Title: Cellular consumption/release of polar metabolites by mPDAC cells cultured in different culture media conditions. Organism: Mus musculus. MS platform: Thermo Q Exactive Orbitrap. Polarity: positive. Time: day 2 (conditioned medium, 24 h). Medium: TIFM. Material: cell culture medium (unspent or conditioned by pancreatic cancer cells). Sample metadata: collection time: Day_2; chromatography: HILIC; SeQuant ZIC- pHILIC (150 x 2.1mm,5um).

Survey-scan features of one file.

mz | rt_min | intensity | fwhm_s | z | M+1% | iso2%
104.071 | 0.18 | 3.8e6 | 11 | - | - | -
104.071 | 0.47 | 4.1e6 | 6 | - | - | -
104.071 | 0.69 | 4.2e6 | 18 | - | - | -
83.061 | 0.69 | 1.5e6 | 11 | - | - | -
104.071 | 0.83 | 4.4e6 | 22 | - | - | -
83.061 | 0.83 | 1.4e6 | 11 | - | - | -
83.061 | 1.24 | 1.3e6 | 19 | - | - | -
81.045 | 1.42 | 1.2e6 | 7 | - | - | -
104.071 | 1.66 | 4.9e6 | 11 | - | - | -
934.642 | 1.80 | 2.7e6 | 9 | 1 | 59 | -
480.317 | 1.80 | 1.1e6 | 12 | - | - | -
645.650 | 1.80 | 1.0e6 | 13 | - | - | -
391.285 | 1.82 | 3.6e6 | 15 | 1 | 37 | -
637.306 | 1.82 | 2.6e6 | 13 | - | - | -
675.687 | 1.82 | 2.4e6 | 14 | - | - | -
647.666 | 1.82 | 1.9e6 | 14 | - | - | -
669.642 | 1.82 | 1.4e6 | 11 | - | - | -
799.646 | 1.82 | 1.1e6 | 18 | - | - | -
808.680 | 1.82 | 9.7e5 | 14 | - | - | -
950.636 | 1.82 | 9.4e5 | 11 | - | - | -
654.333 | 1.84 | 3.6e7 | 13 | 1 | 38 | 8
680.481 | 1.84 | 1.6e7 | 13 | 1 | 46 | 12
638.338 | 1.84 | 1.0e7 | 13 | 1 | 38 | 9
809.684 | 1.84 | 3.6e6 | 14 | 1 | 51 | -
671.657 | 1.84 | 2.9e6 | 14 | - | - | -
663.455 | 1.84 | 2.6e6 | 12 | 1 | 50 | 15
660.579 | 1.84 | 1.9e6 | 12 | 1 | 45 | -
72.703 | 1.84 | 1.7e6 | 12 | - | - | -
564.427 | 1.84 | 1.7e6 | 12 | 1 | 32 | -
91.409 | 1.84 | 1.2e6 | 16 | - | - | -
305.139 | 1.84 | 1.0e6 | 12 | - | - | -
647.460 | 1.84 | 9.3e5 | 13 | 1 | 55 | -
822.688 | 1.86 | 3.2e7 | 16 | 1 | 58 | -
547.401 | 1.86 | 2.6e7 | 14 | 1 | 37 | 10
742.638 | 1.86 | 1.8e7 | 20 | 1 | 49 | 14
821.684 | 1.86 | 9.6e6 | 16 | - | - | -
779.645 | 1.86 | 8.6e6 | 18 | 1 | 17 | -
532.441 | 1.86 | 6.3e6 | 15 | 1 | 30 | -
811.699 | 1.86 | 6.0e6 | 15 | 1 | 30 | -
781.661 | 1.86 | 4.3e6 | 18 | 1 | 30 | -
419.317 | 1.86 | 4.0e6 | 15 | 1 | 26 | -
800.651 | 1.86 | 3.2e6 | 21 | - | - | -
778.642 | 1.86 | 2.8e6 | 16 | - | - | -
91.633 | 1.86 | 2.6e6 | 16 | - | - | -
770.672 | 1.86 | 2.6e6 | 18 | 1 | 16 | -
815.731 | 1.86 | 2.5e6 | 15 | - | - | -
586.542 | 1.86 | 2.4e6 | 19 | 1 | 41 | -
91.857 | 1.86 | 2.0e6 | 16 | - | - | -
677.703 | 1.86 | 1.4e6 | 16 | - | - | -
548.303 | 1.86 | 1.2e6 | 14 | 1 | 44 | -
768.658 | 1.86 | 1.1e6 | 19 | 1 | 66 | -
760.647 | 1.86 | 1.0e6 | 17 | 1 | 46 | -
621.311 | 1.86 | 1.0e6 | 12 | - | - | -
159.511 | 1.86 | 9.7e5 | 17 | - | - | -
824.703 | 1.88 | 6.1e7 | 16 | 1 | 25 | -
826.718 | 1.88 | 4.8e7 | 16 | 1 | 19 | -
828.734 | 1.88 | 2.5e7 | 18 | 1 | 10 | 23
798.696 | 1.88 | 2.3e7 | 18 | 1 | 22 | -
796.680 | 1.88 | 1.2e7 | 18 | 1 | 57 | -
421.286 | 1.88 | 7.9e6 | 15 | 1 | 26 | -
813.715 | 1.88 | 6.2e6 | 15 | 1 | 13 | -
785.692 | 1.88 | 5.6e6 | 20 | 1 | 9 | 24
795.677 | 1.88 | 4.0e6 | 16 | - | - | -
673.672 | 1.88 | 3.0e6 | 14 | - | - | -
820.680 | 1.88 | 2.4e6 | 15 | - | - | -
810.602 | 1.88 | 2.3e6 | 18 | 1 | 48 | -
788.617 | 1.88 | 1.5e6 | 17 | 1 | 44 | -
807.669 | 1.88 | 1.3e6 | 13 | - | - | -
856.756 | 1.88 | 1.1e6 | 13 | - | - | -
638.311 | 1.88 | 1.1e6 | 15 | - | - | -
812.615 | 1.88 | 1.1e6 | 18 | - | - | -
92.081 | 1.88 | 1.1e6 | 16 | - | - | -
91.631 | 1.88 | 1.0e6 | 16 | - | - | -
800.711 | 1.90 | 1.8e7 | 18 | 1 | 7 | 14
463.333 | 1.90 | 6.1e6 | 16 | 1 | 35 | -
755.654 | 1.90 | 4.8e6 | 21 | 1 | 14 | -
741.641 | 1.90 | 4.8e6 | 19 | - | - | -
783.676 | 1.90 | 4.0e6 | 19 | 1 | 50 | -
794.666 | 1.90 | 2.4e6 | 18 | - | - | -
753.639 | 1.90 | 1.2e6 | 19 | - | - | -
492.325 | 1.90 | 1.0e6 | 13 | 1 | 32 | -
376.343 | 1.92 | 3.2e6 | 28 | - | - | -
760.585 | 1.92 | 2.7e6 | 19 | 1 | 48 | -
895.706 | 1.92 | 1.7e6 | 20 | - | - | -
349.315 | 1.92 | 1.5e6 | 24 | - | - | -
79.511 | 1.92 | 1.4e6 | 22 | - | - | -
381.298 | 1.92 | 1.3e6 | 21 | - | - | -
614.573 | 1.92 | 1.2e6 | 20 | - | - | -
375.311 | 1.92 | 1.1e6 | 21 | - | - | -
88.743 | 1.92 | 1.0e6 | 18 | - | - | -
482.406 | 1.92 | 1.0e6 | 19 | - | - | -
808.586 | 1.92 | 9.8e5 | 15 | - | - | -
364.343 | 1.92 | 9.3e5 | 16 | - | - | -
79.400 | 1.94 | 2.8e6 | 22 | - | - | -
438.380 | 1.94 | 1.6e6 | 17 | 1 | 26 | -
651.539 | 1.94 | 1.5e6 | 20 | - | - | -
377.264 | 1.94 | 1.4e6 | 15 | - | - | -
703.574 | 1.94 | 1.4e6 | 22 | - | - | -
279.160 | 1.94 | 1.1e6 | 27 | - | - | -
772.688 | 1.94 | 9.8e5 | 17 | - | - | -
